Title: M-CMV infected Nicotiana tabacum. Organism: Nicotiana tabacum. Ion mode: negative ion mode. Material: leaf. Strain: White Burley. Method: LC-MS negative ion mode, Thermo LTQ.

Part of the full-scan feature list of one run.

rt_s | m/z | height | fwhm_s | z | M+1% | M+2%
220 | 857.1 | 1.5e3 | 4 | - | - | -
220 | 856.6 | 1.4e3 | 2 | - | - | -
220 | 237.1 | 1.2e3 | 4 | - | - | -
220 | 881.3 | 1.2e3 | 2 | 1 | 83 | -
220 | 874.2 | 1.2e3 | 2 | - | - | -
220 | 468.4 | 1.2e3 | 3 | - | - | -
220 | 469.4 | 1.0e3 | 5 | - | - | -
220 | 864.9 | 9.6e2 | 3 | - | - | -
220 | 742.4 | 9.0e2 | 5 | - | - | -
220 | 407.3 | 8.7e2 | 11 | - | - | -
220 | 886.2 | 7.5e2 | 6 | - | - | -
221 | 111.1 | 2.6e3 | 19 | - | - | -
221 | 585.4 | 1.7e3 | 2 | 1 | 45 | -
221 | 883.6 | 1.5e3 | 5 | - | - | -
221 | 483.3 | 1.1e3 | 3 | - | - | -
221 | 986.5 | 8.8e2 | 5 | - | - | -
221 | 955.6 | 6.8e2 | 4 | 1 | 57 | -
221 | 954.4 | 6.6e2 | 4 | - | - | -
221 | 499.1 | 4.3e3 | 3 | 1 | 33 | -
221 | 271.1 | 8.7e2 | 11 | - | - | -
221 | 646.5 | 7.3e2 | 9 | - | - | -
222 | 446.4 | 5.4e3 | 2 | 1 | 17 | -
222 | 720.5 | 3.4e3 | 2 | 1 | 42 | 26
222 | 805.4 | 2.2e3 | 2 | 1 | 35 | -
222 | 603.3 | 1.9e3 | 3 | - | - | -
222 | 289.2 | 1.8e3 | 2 | - | - | -
222 | 851.3 | 1.7e3 | 2 | - | - | -
222 | 852.4 | 1.6e3 | 3 | 1 | 68 | -
222 | 688.3 | 1.2e3 | 4 | 1 | 66 | -
222 | 736.4 | 1.0e3 | 2 | 1 | 69 | -
222 | 401.4 | 9.9e2 | 5 | - | - | -
222 | 419.2 | 9.8e2 | 4 | - | - | -
222 | 399.3 | 8.6e2 | 20 | - | - | -
222 | 520.5 | 7.3e2 | 5 | 1 | 50 | -
222 | 221.0 | 4.8e3 | 3 | - | - | -
222 | 837.4 | 3.1e3 | 2 | 1 | 47 | 18
222 | 350.2 | 1.9e3 | 2 | - | - | -
222 | 349.3 | 1.6e3 | 3 | - | - | -
222 | 372.6 | 1.0e3 | 5 | - | - | -
222 | 420.3 | 9.9e2 | 2 | - | - | -
222 | 859.4 | 9.7e2 | 2 | - | - | -
222 | 351.3 | 8.6e2 | 7 | - | - | -
222 | 388.4 | 7.0e2 | 3 | - | - | -
223 | 488.4 | 2.1e3 | 2 | - | - | -
223 | 375.2 | 1.7e3 | 2 | - | - | -
223 | 426.3 | 8.3e2 | 3 | - | - | -
223 | 451.4 | 7.7e2 | 2 | - | - | -
223 | 481.2 | 2.5e3 | 2 | - | - | -
223 | 265.0 | 9.9e2 | 12 | - | - | -
223 | 652.2 | 9.7e2 | 3 | - | - | -
223 | 673.2 | 8.4e2 | 3 | - | - | -
223 | 676.4 | 7.8e2 | 4 | - | - | -
224 | 884.4 | 3.7e3 | 2 | 1 | 46 | -
224 | 314.5 | 1.2e3 | 6 | - | - | -
224 | 463.2 | 3.2e3 | 2 | 1 | 32 | -
224 | 435.3 | 1.2e3 | 3 | - | - | -
224 | 434.3 | 1.0e3 | 3 | - | - | -
224 | 513.1 | 8.9e2 | 6 | 1 | 48 | -
224 | 510.4 | 7.5e2 | 4 | - | - | -
224 | 687.3 | 7.2e2 | 6 | - | - | -
224 | 585.3 | 1.5e3 | 4 | 1 | 46 | 27
224 | 600.5 | 1.2e3 | 6 | - | - | -
224 | 268.1 | 7.8e2 | 9 | - | - | -
225 | 341.2 | 4.8e3 | 2 | 1 | 23 | -
225 | 339.1 | 2.6e3 | 2 | 1 | 31 | -
225 | 266.9 | 2.3e3 | 4 | - | - | -
225 | 891.2 | 2.2e3 | 2 | 1 | 47 | -
225 | 600.2 | 1.7e3 | 3 | - | - | -
225 | 395.9 | 1.2e3 | 2 | - | - | -
225 | 282.3 | 1.1e3 | 11 | - | - | -
225 | 364.2 | 7.0e2 | 5 | - | - | -
226 | 405.3 | 1.7e3 | 4 | - | - | -
226 | 236.4 | 1.5e3 | 3 | - | - | -
226 | 417.3 | 1.4e3 | 7 | - | - | -
226 | 313.0 | 1.0e3 | 4 | - | - | -
226 | 406.4 | 9.4e2 | 4 | - | - | -
226 | 418.4 | 7.4e2 | 8 | - | - | -
226 | 312.4 | 7.2e2 | 4 | - | - | -
226 | 965.3 | 3.7e3 | 2 | 1 | 54 | -
226 | 243.1 | 3.4e3 | 4 | - | - | -
226 | 253.1 | 2.6e3 | 3 | - | - | -
226 | 863.3 | 1.7e3 | 4 | - | - | -
226 | 482.3 | 1.0e3 | 6 | - | - | -
226 | 321.2 | 3.4e3 | 3 | 1 | 22 | -
226 | 518.6 | 1.5e3 | 4 | - | - | -
226 | 316.1 | 1.1e3 | 5 | - | - | -
226 | 307.2 | 1.1e3 | 5 | - | - | -
226 | 433.1 | 9.4e2 | 6 | - | - | -
226 | 403.1 | 9.2e2 | 12 | - | - | -
226 | 238.6 | 9.0e2 | 4 | - | - | -
226 | 379.2 | 8.2e2 | 6 | - | - | -
227 | 291.2 | 4.4e3 | 3 | 1 | 28 | -
227 | 517.2 | 3.9e3 | 3 | 1 | 18 | -
227 | 128.0 | 2.0e3 | 72 | - | - | -
227 | 424.3 | 1.8e3 | 2 | - | - | -
227 | 156.1 | 1.5e3 | 15 | - | - | -
227 | 477.4 | 9.9e2 | 5 | - | - | -
227 | 425.0 | 9.1e2 | 6 | - | - | -
227 | 884.4 | 7.3e2 | 5 | - | - | -
227 | 437.2 | 7.2e2 | 6 | - | - | -
